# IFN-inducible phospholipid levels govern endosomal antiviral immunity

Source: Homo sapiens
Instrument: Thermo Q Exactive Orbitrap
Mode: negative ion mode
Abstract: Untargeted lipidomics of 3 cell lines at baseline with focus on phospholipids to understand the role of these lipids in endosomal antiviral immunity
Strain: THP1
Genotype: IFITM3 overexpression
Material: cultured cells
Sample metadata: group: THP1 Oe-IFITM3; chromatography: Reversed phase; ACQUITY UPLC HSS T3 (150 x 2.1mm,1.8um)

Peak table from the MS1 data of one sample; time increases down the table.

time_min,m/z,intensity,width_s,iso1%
13.61,842.556,2.2e4,21,-
13.61,1190.781,2.0e4,15,87
13.61,857.562,1.5e4,10,-
13.64,855.554,6.4e4,12,-
13.64,894.626,5.4e4,18,66
13.64,824.502,3.2e4,12,-
13.64,848.508,3.2e4,14,-
13.64,1448.054,2.7e4,10,-
13.64,758.479,2.4e4,16,-
13.64,798.441,2.2e4,15,-
13.64,225.186,1.9e4,47,-
13.64,1492.080,1.7e4,8,-
13.64,519.151,1.5e4,22,-
13.66,860.545,9.9e4,14,64
13.66,829.538,9.7e4,12,-
13.66,851.521,8.7e4,14,49
13.66,874.569,8.1e4,36,50
13.66,877.535,4.6e4,11,45
13.66,756.472,3.9e4,22,-
13.66,782.537,3.3e4,37,-
13.66,1138.751,3.0e4,11,63
13.66,920.604,3.0e4,36,65
13.66,1124.736,2.9e4,14,84
13.66,164.082,2.3e4,25,-
13.66,916.535,2.1e4,8,-
13.66,906.587,1.9e4,11,-
13.68,820.644,4.0e4,232,-
13.68,1466.070,2.4e4,11,89
13.68,908.641,2.3e4,14,-
13.68,379.280,1.8e4,52,-
13.68,1078.726,1.5e4,5,-
13.71,882.623,5.3e4,19,47
13.71,856.557,4.5e4,23,-
13.71,1164.765,2.5e4,14,-
13.71,206.944,1.5e4,14,-
13.71,154.947,1.4e4,10,-
13.73,1150.752,2.4e4,11,-
13.73,760.623,1.9e4,15,-
13.73,164.895,1.6e4,19,-
13.75,915.570,5.3e4,41,-
13.75,878.669,3.6e4,164,-
13.75,703.550,2.1e4,11,-
13.75,907.630,1.7e4,18,-
13.75,782.479,1.6e4,11,-
13.77,1484.113,8.9e4,22,84
13.77,755.545,5.1e4,44,-
13.77,858.586,3.2e4,19,-
13.77,1416.083,2.2e4,12,-
13.77,507.382,2.2e4,12,-
13.77,1432.079,1.9e4,7,104
13.77,269.177,1.8e4,11,-
13.80,1458.096,6.8e4,15,81
13.80,929.588,5.4e4,42,-
13.80,1096.766,2.6e4,22,-
13.80,1497.127,2.2e4,12,-
13.80,994.554,1.9e4,19,-
13.82,753.543,8.7e4,29,-
13.82,870.587,5.7e4,30,-
13.82,804.501,5.6e4,26,-
13.82,797.553,5.2e4,34,-
13.82,842.532,4.0e4,20,-
13.82,980.586,3.4e4,33,-
13.82,906.626,3.1e4,31,-
13.82,268.193,2.0e4,48,-
13.82,1442.091,2.0e4,8,-
13.82,222.956,1.9e4,8,-
13.84,255.073,9.9e4,219,-
13.84,903.571,9.5e4,42,42
13.84,926.614,7.2e4,44,-
13.84,902.559,7.1e4,34,-
13.84,787.528,5.8e4,30,-
13.84,808.592,5.3e4,26,-
13.84,771.574,5.2e4,44,-
13.84,837.544,3.7e4,11,-
13.84,1014.814,2.5e4,22,-
13.84,859.524,2.5e4,12,-
13.84,967.525,2.2e4,12,-
13.84,791.597,2.0e4,11,-
13.84,857.571,1.9e4,20,-
13.84,1110.781,1.9e4,18,-
13.84,271.229,1.9e4,143,-
13.84,619.464,1.9e4,22,-
13.84,656.397,1.6e4,22,-
13.86,481.428,9.1e4,7,-
13.86,954.571,7.2e4,33,47
13.86,1486.117,4.6e4,29,-
13.86,916.575,4.6e4,30,-
13.86,914.557,3.9e4,23,-
13.86,1084.765,2.9e4,31,-
13.86,515.219,2.9e4,141,-
13.86,1496.123,2.6e4,16,-
13.86,206.007,2.2e4,15,-
13.86,863.538,2.1e4,5,-
13.86,1071.752,2.1e4,31,-
13.86,293.180,2.1e4,9,-
13.86,311.297,1.9e4,27,-
13.86,201.146,1.7e4,15,-
13.89,888.543,5.9e4,30,-
13.89,1460.105,3.9e4,29,-
13.89,996.559,2.5e4,22,-
13.89,864.536,2.2e4,45,-
13.89,1468.088,2.0e4,7,-
13.89,995.556,1.7e4,12,-
13.91,383.176,1.0e5,278,-
13.91,809.510,5.4e4,42,-
13.91,281.108,3.7e4,194,-
13.91,830.677,2.9e4,29,-
13.91,932.562,1.9e4,48,-
13.91,371.157,1.7e4,23,-
13.93,601.518,6.9e4,8,-
13.93,584.528,4.5e4,7,-
13.93,675.520,3.7e4,23,-
13.93,981.541,3.6e4,25,85
13.93,876.510,3.4e4,26,-
13.93,1098.779,3.3e4,26,52
13.93,846.552,3.3e4,38,86
13.93,940.554,3.1e4,31,52
13.93,1442.068,2.8e4,12,-
13.93,880.532,2.6e4,27,-
13.93,1042.844,2.4e4,20,-
13.93,891.682,2.3e4,55,-
13.93,154.050,2.2e4,48,-
13.93,970.544,1.8e4,16,-
13.93,233.155,1.6e4,11,-
13.95,927.619,4.2e4,42,-
13.95,1070.750,3.6e4,31,-
13.95,746.558,3.2e4,26,-
13.95,793.525,2.8e4,26,-
13.95,433.337,2.8e4,275,-
13.95,1434.091,2.7e4,19,-
13.95,742.486,2.5e4,15,-
13.95,937.647,2.5e4,5,-
13.95,708.654,2.3e4,10,-
13.95,980.541,2.2e4,25,-
13.98,789.617,8.7e4,20,38
13.98,711.629,7.5e4,12,58
13.98,962.681,4.4e4,8,57
13.98,419.321,4.1e4,294,-
13.98,976.698,4.1e4,8,-
13.98,968.586,3.8e4,40,-
13.98,928.573,3.2e4,44,-
13.98,918.555,3.0e4,42,-
13.98,1085.768,2.5e4,27,-
13.98,883.587,2.1e4,67,-
14.00,857.613,9.6e4,48,-
14.00,694.638,4.5e4,11,-
14.00,860.568,4.0e4,45,-
14.00,816.451,3.3e4,11,-
14.00,1056.732,3.0e4,26,-
14.00,774.487,2.8e4,19,-
14.00,923.633,2.7e4,5,-
14.00,759.620,2.5e4,233,-
14.00,660.500,2.5e4,20,-
14.00,1468.077,2.4e4,14,108
14.00,934.732,2.2e4,110,-
14.00,1365.978,1.8e4,22,-
14.00,161.893,1.5e4,58,-
14.02,754.542,8.8e4,41,-
14.02,611.491,4.3e4,8,-
14.02,637.507,3.7e4,14,66
14.02,876.550,3.4e4,40,78
14.02,863.535,2.4e4,8,-
14.02,1435.095,2.4e4,14,-
14.02,971.558,2.3e4,47,-
14.02,885.557,1.7e4,10,-
14.05,323.155,8.3e4,180,-
14.05,792.519,7.6e4,31,-
14.05,327.113,7.3e4,170,-
14.05,695.550,6.5e4,10,-
14.05,906.548,4.6e4,43,-
14.05,856.569,4.2e4,37,-
14.05,742.611,3.9e4,25,44
14.05,613.519,3.1e4,7,-
14.05,742.598,2.6e4,22,-
14.05,651.523,2.5e4,8,-
14.05,673.397,2.0e4,79,-
14.05,659.371,2.0e4,68,-
14.05,743.393,1.8e4,16,-
14.07,828.616,9.9e4,61,53
14.07,839.626,3.7e4,19,-
14.07,370.162,3.6e4,173,-
14.07,708.530,2.9e4,74,-
14.07,842.468,2.9e4,29,62
14.07,840.520,2.3e4,22,-
14.07,919.556,2.3e4,27,-
14.07,257.240,1.9e4,25,-
14.07,309.175,1.7e4,15,-
14.07,187.097,1.7e4,25,-
14.07,879.665,1.7e4,14,-
14.09,826.505,3.3e4,25,-
14.09,852.504,1.8e4,14,-
14.11,877.667,4.7e4,216,-
14.11,892.532,4.0e4,23,60
14.11,1487.098,3.0e4,12,-
14.11,754.504,2.3e4,12,-
14.11,800.542,1.7e4,10,-
14.11,409.246,1.5e4,18,-
14.14,838.622,7.6e4,16,-
14.14,382.379,5.1e4,7,-
14.14,663.524,4.6e4,7,-
14.14,341.129,4.4e4,171,-
14.14,853.645,3.7e4,19,-
14.14,878.516,3.5e4,29,87
14.14,379.270,2.5e4,251,-
14.14,211.063,1.7e4,74,-
14.16,168.989,8.1e4,282,-
14.16,800.499,4.9e4,23,-
14.16,852.638,3.8e4,18,-
14.16,298.944,3.4e4,65,-
14.16,933.730,2.9e4,206,-
14.16,519.178,2.9e4,136,-
14.16,907.549,2.2e4,43,-
14.16,1495.104,1.7e4,11,-
14.16,685.529,1.7e4,12,-
14.18,269.089,9.2e4,272,-
14.18,598.519,8.7e4,7,-
14.18,581.529,6.3e4,6,-
14.18,774.572,6.0e4,29,35
14.18,892.685,1.7e4,56,-
14.21,870.627,8.3e4,46,51
14.21,760.383,2.3e4,56,-
14.21,930.590,1.8e4,22,-
14.21,299.260,1.6e4,25,-
14.23,1335.857,6.5e4,21,86
14.23,1463.865,2.1e4,15,-
14.23,878.556,1.4e4,19,-
14.25,1395.879,8.7e4,22,80
14.25,1381.863,6.9e4,21,83
14.25,896.602,1.8e4,25,-
14.25,920.504,1.7e4,17,-
14.25,873.708,1.4e4,12,-
14.28,685.613,5.6e4,10,39
14.28,668.623,3.3e4,10,-
14.28,169.087,1.4e4,15,-
14.30,831.560,4.2e4,28,-
14.30,836.542,4.0e4,40,56
14.30,248.974,3.1e4,134,-
14.30,853.537,3.0e4,28,-
14.30,384.178,2.4e4,230,-
14.30,851.564,2.0e4,27,-
14.30,920.605,1.5e4,18,-
14.30,494.361,1.4e4,15,-
14.30,339.234,1.3e4,17,-
14.32,844.546,8.0e4,14,57
14.32,797.512,2.6e4,35,-
14.32,212.979,2.5e4,70,-
14.32,1494.098,2.2e4,15,-
14.32,619.464,1.5e4,13,-
14.34,858.565,8.2e4,15,57
14.34,861.539,6.7e4,17,73
14.34,839.561,5.5e4,17,45
14.34,704.526,3.7e4,20,-
14.34,714.539,3.2e4,22,-
14.34,808.507,3.1e4,18,-
14.34,555.444,2.8e4,6,-
14.34,1372.833,2.2e4,13,-
14.34,900.539,2.2e4,14,-
14.34,395.267,2.0e4,63,-
14.34,757.409,1.4e4,21,-
14.37,813.544,9.4e4,18,47
14.37,1355.847,5.3e4,13,76
14.37,1309.842,5.1e4,17,77
14.37,834.518,2.8e4,15,-
14.39,1369.863,6.6e4,15,78
14.39,896.648,1.5e4,13,-
14.39,760.622,1.4e4,8,-
14.41,233.155,1.5e4,71,-
14.41,393.297,1.3e4,15,-
14.41,884.641,1.3e4,6,-
14.44,665.358,1.1e4,13,-
14.46,238.949,1.6e4,64,-
14.49,800.628,4.5e4,7,-
14.49,814.644,3.4e4,6,-
14.49,844.572,2.7e4,43,75
14.49,404.269,1.4e4,59,-
14.49,200.940,1.3e4,11,-
14.49,211.134,1.3e4,11,-
14.51,1132.776,5.4e4,10,66
14.51,1195.767,3.6e4,14,58
14.51,1260.788,2.7e4,8,64
14.51,243.900,2.7e4,50,-
14.51,857.570,1.9e4,39,-
14.53,756.558,7.2e4,29,53
14.53,624.560,7.1e4,6,35
14.53,850.561,4.0e4,28,-
14.53,600.515,3.3e4,6,-
14.53,793.537,2.5e4,20,-
14.53,815.522,2.1e4,20,-
14.53,607.366,1.7e4,63,-
14.53,150.001,1.6e4,62,-
14.53,369.129,1.4e4,15,-
14.56,225.186,1.7e4,14,-
14.56,309.176,1.6e4,50,-
14.58,854.632,3.8e4,36,-
14.58,215.052,1.7e4,48,-
14.60,840.616,8.8e4,42,-
14.60,835.583,4.4e4,41,58
14.60,755.465,2.0e4,68,-
14.63,365.142,2.7e4,71,-
14.63,894.659,2.7e4,79,-
14.63,544.282,2.0e4,72,-
14.63,1205.966,1.3e4,11,-
14.63,1486.128,1.3e4,15,-
14.65,1106.761,5.6e4,10,61
14.65,1169.753,3.9e4,13,74
14.65,800.457,3.0e4,14,-
14.65,1142.738,2.6e4,10,-
14.65,171.020,2.0e4,152,-
14.65,880.647,1.8e4,25,-
14.65,1460.112,1.8e4,15,-
14.65,1012.709,1.7e4,15,-
14.65,937.635,1.4e4,11,-
14.67,850.523,5.7e4,20,48
14.67,836.504,2.9e4,15,-
14.67,864.536,2.7e4,24,-
14.67,1402.071,2.6e4,13,76
14.67,798.509,2.4e4,22,51
14.67,1234.771,2.1e4,7,-
14.67,853.496,1.9e4,17,-
14.67,743.394,1.3e4,15,-
14.67,283.229,1.2e4,10,-
14.70,866.632,4.0e4,38,62
14.70,801.486,2.3e4,13,-
14.70,895.661,2.0e4,66,-
14.70,309.154,1.9e4,64,-
14.70,265.012,1.6e4,39,-
14.70,393.297,1.4e4,17,-
14.72,758.491,6.0e4,20,50
14.72,674.516,5.0e4,21,46
14.72,841.619,4.3e4,38,-
14.72,855.634,2.2e4,25,-
14.72,172.830,2.1e4,49,-
14.72,1026.725,1.4e4,11,-
14.72,801.610,1.3e4,15,-
14.74,870.488,2.7e4,20,43
14.74,867.513,2.3e4,22,-
14.74,408.192,1.9e4,67,-
14.74,1429.089,1.7e4,8,-
14.74,821.647,1.5e4,41,-
14.74,249.154,1.2e4,17,-
14.77,809.555,6.6e4,29,-
14.77,784.505,3.7e4,14,-
14.77,700.481,2.4e4,10,-
14.77,826.475,1.6e4,11,-
14.79,789.544,9.3e4,21,-
14.79,215.010,4.7e4,319,-
14.79,170.833,4.0e4,61,-
14.79,519.152,2.5e4,50,-
14.79,920.606,1.7e4,18,-
14.79,1014.681,1.4e4,13,-
14.81,382.132,2.8e4,72,-
14.81,1428.087,2.2e4,11,-
14.81,268.069,1.9e4,70,-
14.81,466.304,1.6e4,42,-
14.81,825.622,1.4e4,25,-
14.81,283.212,1.3e4,29,-
14.81,195.855,1.3e4,21,-
14.81,283.138,1.1e4,6,-
14.84,379.157,8.5e4,142,23
14.84,970.723,7.0e4,8,73
14.84,1033.718,3.6e4,7,-
14.84,168.836,2.8e4,57,-
14.84,1098.732,2.4e4,7,-
14.84,197.852,1.4e4,32,-
14.86,299.260,1.1e4,6,-
14.88,421.205,3.0e4,64,-
14.88,810.566,1.9e4,43,-
14.88,404.106,1.7e4,50,-
14.88,1383.876,1.7e4,20,-
14.88,866.595,1.4e4,10,-
14.91,713.561,2.4e4,28,-
14.91,209.004,1.5e4,41,-
14.91,862.525,1.4e4,21,-
14.91,291.009,1.4e4,15,-
14.91,679.406,1.2e4,10,-
14.93,410.163,5.5e4,60,-
14.93,213.016,1.3e4,6,-
14.95,837.541,4.0e4,18,-
14.95,815.559,3.9e4,20,-
14.98,834.568,4.9e4,29,-
14.98,980.684,3.1e4,13,-
14.98,896.505,1.5e4,22,-
14.98,927.619,1.2e4,17,-
15.00,944.707,1.0e5,7,63
15.00,703.546,9.6e4,42,29
15.00,679.555,6.5e4,8,49
15.00,782.573,5.8e4,32,39
15.00,1007.702,3.8e4,11,65
15.00,875.617,2.9e4,25,-
15.00,1072.716,2.7e4,7,-
15.00,656.513,2.5e4,7,-
15.00,206.007,2.1e4,74,-
15.00,682.531,1.9e4,6,-
15.00,1086.729,1.7e4,7,-
15.00,1393.923,1.1e4,11,-
15.02,393.173,9.9e4,292,-
15.02,653.539,8.0e4,8,41
15.02,920.716,3.6e4,226,-
15.02,889.594,3.0e4,27,-
15.02,629.495,2.5e4,6,-
